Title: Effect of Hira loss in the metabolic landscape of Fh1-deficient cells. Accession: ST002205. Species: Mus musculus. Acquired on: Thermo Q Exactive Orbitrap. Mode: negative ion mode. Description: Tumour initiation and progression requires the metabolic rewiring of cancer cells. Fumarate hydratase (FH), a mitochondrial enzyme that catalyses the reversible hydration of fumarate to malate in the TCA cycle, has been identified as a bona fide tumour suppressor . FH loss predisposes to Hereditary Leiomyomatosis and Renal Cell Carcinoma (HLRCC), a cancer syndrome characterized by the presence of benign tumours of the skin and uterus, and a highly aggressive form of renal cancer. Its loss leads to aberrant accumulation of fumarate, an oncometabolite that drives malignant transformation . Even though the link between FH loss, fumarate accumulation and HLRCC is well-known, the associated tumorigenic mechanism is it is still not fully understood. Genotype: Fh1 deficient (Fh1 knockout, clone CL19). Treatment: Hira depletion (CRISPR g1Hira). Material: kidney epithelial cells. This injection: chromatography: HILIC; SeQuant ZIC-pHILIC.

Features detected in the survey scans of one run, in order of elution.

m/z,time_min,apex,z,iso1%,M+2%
444.200,10.10,1.9e5,-,-,-
247.990,10.10,1.7e5,-,-,-
313.932,10.10,1.4e5,-,-,-
215.033,10.10,1.3e5,-,-,-
185.065,10.10,1.3e5,-,-,-
137.987,10.10,1.2e5,-,-,-
217.049,10.10,1.2e5,-,-,-
209.935,10.10,8.2e4,-,-,-
127.026,10.10,8.0e4,-,-,-
80.917,10.12,3.9e5,-,-,-
311.115,10.12,1.7e5,-,-,-
216.060,10.12,1.2e5,-,-,-
213.186,10.12,1.1e5,-,-,-
176.818,10.12,1.1e5,-,-,-
140.920,10.12,1.0e5,-,-,-
187.098,10.12,8.7e4,-,-,-
227.093,10.13,3.1e5,-,-,-
127.077,10.13,2.3e5,-,-,-
210.077,10.13,9.8e4,-,-,-
197.082,10.13,8.0e4,-,-,-
173.046,10.15,1.1e6,1,9,-
136.992,10.15,7.3e5,-,-,-
164.036,10.15,4.0e5,-,-,-
225.077,10.15,2.1e5,-,-,-
239.093,10.15,1.9e5,-,-,-
211.062,10.15,1.7e5,-,-,-
172.062,10.15,1.4e5,-,-,-
245.104,10.15,1.2e5,-,-,-
171.078,10.15,1.2e5,-,-,-
174.077,10.15,1.1e5,-,-,-
327.109,10.15,8.9e4,-,-,-
258.099,10.15,8.8e4,-,-,-
170.046,10.15,8.7e4,-,-,-
233.925,10.15,8.5e4,-,-,-
223.134,10.15,8.1e4,-,-,-
293.177,10.17,6.9e5,1,20,-
355.979,10.17,6.4e5,1,15,-
229.072,10.17,5.0e5,-,-,-
159.066,10.17,4.7e5,-,-,-
201.077,10.17,4.5e5,-,-,-
232.925,10.17,4.4e5,-,-,-
154.037,10.17,4.3e5,-,-,-
185.046,10.17,4.3e5,-,-,-
170.083,10.17,2.4e5,-,-,-
269.104,10.17,2.3e5,-,-,-
231.088,10.17,2.2e5,-,-,-
293.080,10.17,2.1e5,-,-,-
226.109,10.17,2.0e5,-,-,-
242.104,10.17,1.9e5,-,-,-
141.003,10.17,1.8e5,-,-,-
238.128,10.17,1.6e5,-,-,-
224.093,10.17,1.5e5,-,-,-
286.913,10.17,1.5e5,-,-,-
264.109,10.17,1.4e5,-,-,-
188.093,10.17,1.2e5,-,-,-
310.054,10.17,1.1e5,-,-,-
261.056,10.17,1.1e5,-,-,-
311.169,10.17,1.0e5,-,-,-
170.102,10.17,9.7e4,-,-,-
195.906,10.17,9.3e4,-,-,-
176.844,10.17,8.6e4,-,-,-
284.099,10.19,7.0e5,-,-,-
315.124,10.19,5.9e5,-,-,-
187.061,10.19,5.5e5,-,-,-
175.061,10.19,3.2e5,-,-,-
172.001,10.19,2.1e5,-,-,-
386.183,10.19,1.7e5,-,-,-
254.104,10.19,1.7e5,-,-,-
133.014,10.19,1.3e5,-,-,-
281.087,10.19,1.1e5,-,-,-
307.167,10.19,1.1e5,-,-,-
262.145,10.19,1.0e5,-,-,-
299.025,10.19,9.3e4,-,-,-
442.149,10.19,9.0e4,-,-,-
328.156,10.19,8.9e4,-,-,-
110.976,10.19,8.8e4,-,-,-
334.072,10.19,8.6e4,-,-,-
200.024,10.19,8.1e4,-,-,-
217.064,10.21,1.1e6,-,-,-
279.000,10.21,8.3e5,1,21,-
286.115,10.21,7.1e5,1,10,-
182.013,10.21,5.8e5,-,-,-
199.062,10.21,5.0e5,-,-,-
189.041,10.21,4.7e5,-,-,-
321.131,10.21,3.9e5,-,-,-
216.088,10.21,3.8e5,-,-,-
294.101,10.21,3.6e5,-,-,-
116.929,10.21,3.2e5,-,-,-
125.900,10.21,2.9e5,-,-,-
337.968,10.21,2.8e5,-,-,-
115.921,10.21,2.5e5,-,-,-
285.987,10.21,2.5e5,-,-,-
446.153,10.21,2.5e5,-,-,-
105.032,10.21,2.2e5,-,-,-
203.057,10.21,2.0e5,-,-,-
461.161,10.21,1.8e5,-,-,-
251.035,10.21,1.8e5,-,-,-
183.083,10.21,1.6e5,-,-,-
178.816,10.21,1.6e5,-,-,-
202.073,10.21,1.5e5,-,-,-
223.029,10.21,1.4e5,-,-,-
181.062,10.21,1.4e5,-,-,-
155.035,10.21,1.4e5,-,-,-
145.992,10.21,1.3e5,-,-,-
293.105,10.21,1.3e5,-,-,-
363.964,10.21,1.0e5,-,-,-
228.052,10.21,9.5e4,-,-,-
79.956,10.21,9.2e4,-,-,-
198.078,10.21,8.7e4,-,-,-
279.998,10.23,6.0e5,-,-,-
309.110,10.23,3.8e5,1,17,-
216.068,10.23,2.5e5,-,-,-
164.002,10.23,2.4e5,-,-,-
486.247,10.23,2.0e5,-,-,-
172.993,10.23,1.8e5,-,-,-
209.078,10.23,1.6e5,-,-,-
217.072,10.23,1.5e5,-,-,-
199.098,10.23,1.4e5,-,-,-
158.054,10.23,1.3e5,-,-,-
270.099,10.23,1.2e5,-,-,-
194.119,10.23,1.2e5,-,-,-
102.020,10.23,1.1e5,-,-,-
144.029,10.23,9.1e4,-,-,-
358.085,10.23,8.7e4,-,-,-
120.046,10.23,8.7e4,-,-,-
87.009,10.25,4.8e5,-,-,-
265.149,10.25,4.4e5,1,13,-
244.120,10.25,2.7e5,-,-,-
259.083,10.25,2.3e5,-,-,-
259.991,10.25,1.8e5,-,-,-
245.067,10.25,1.7e5,-,-,-
214.072,10.25,1.4e5,-,-,-
333.060,10.25,1.1e5,-,-,-
411.091,10.25,9.7e4,-,-,-
406.903,10.25,8.5e4,-,-,-
284.991,10.25,8.4e4,-,-,-
271.083,10.25,8.1e4,-,-,-
396.167,10.25,7.9e4,-,-,-
188.057,10.27,1.8e5,-,-,-
296.114,10.27,1.7e5,-,-,-
539.148,10.27,1.5e5,-,-,-
362.104,10.27,1.0e5,-,-,-
141.067,10.27,9.8e4,-,-,-
295.083,10.27,9.6e4,-,-,-
194.083,10.27,9.0e4,-,-,-
342.084,10.27,8.9e4,-,-,-
173.082,10.27,8.3e4,-,-,-
80.965,10.29,3.5e5,-,-,-
388.015,10.29,3.2e5,-,-,-
152.003,10.29,3.0e5,-,-,-
664.120,10.29,2.3e5,-,-,-
155.002,10.29,1.3e5,-,-,-
312.973,10.29,1.2e5,-,-,-
259.057,10.29,1.0e5,-,-,-
272.115,10.31,8.4e4,-,-,-
73.029,10.33,3.9e5,-,-,-
326.125,10.33,2.3e5,-,-,-
277.051,10.33,1.2e5,-,-,-
93.035,10.37,1.0e6,-,-,-
446.092,10.37,6.6e5,1,18,12
386.004,10.37,3.1e5,-,-,-
306.049,10.37,2.4e5,-,-,-
225.100,10.37,2.2e5,-,-,-
172.025,10.37,1.3e5,-,-,-
143.046,10.37,8.8e4,-,-,-
318.022,10.37,8.6e4,-,-,-
328.059,10.38,5.8e5,-,-,-
388.002,10.38,3.6e5,-,-,-
425.138,10.38,1.7e5,-,-,-
379.137,10.38,1.6e5,-,-,-
478.082,10.38,1.4e5,-,-,-
78.957,10.38,1.2e5,-,-,-
429.105,10.38,9.2e4,-,-,-
257.034,10.38,9.1e4,-,-,-
73.569,10.38,8.8e4,-,-,-
315.110,10.38,8.5e4,-,-,-
153.533,10.38,8.4e4,-,-,-
76.520,10.40,1.0e6,-,-,-
96.970,10.40,6.4e5,-,-,-
125.900,10.40,2.9e5,-,-,-
146.039,10.40,2.6e5,-,-,-
543.116,10.40,1.3e5,-,-,-
240.046,10.40,1.2e5,-,-,-
406.003,10.40,1.2e5,-,-,-
291.084,10.40,1.1e5,-,-,-
154.088,10.40,1.1e5,-,-,-
361.103,10.40,1.1e5,-,-,-
236.031,10.40,1.1e5,-,-,-
653.141,10.40,9.7e4,-,-,-
260.089,10.40,9.6e4,-,-,-
143.046,10.40,8.3e4,-,-,-
343.996,10.42,8.0e5,1,13,-
288.067,10.42,2.5e5,-,-,-
615.160,10.42,1.6e5,-,-,-
76.771,10.42,1.2e5,-,-,-
177.034,10.42,1.0e5,-,-,-
245.079,10.42,1.0e5,-,-,-
218.067,10.44,8.8e5,1,11,-
306.063,10.44,7.0e5,-,-,-
614.165,10.44,4.5e5,-,-,-
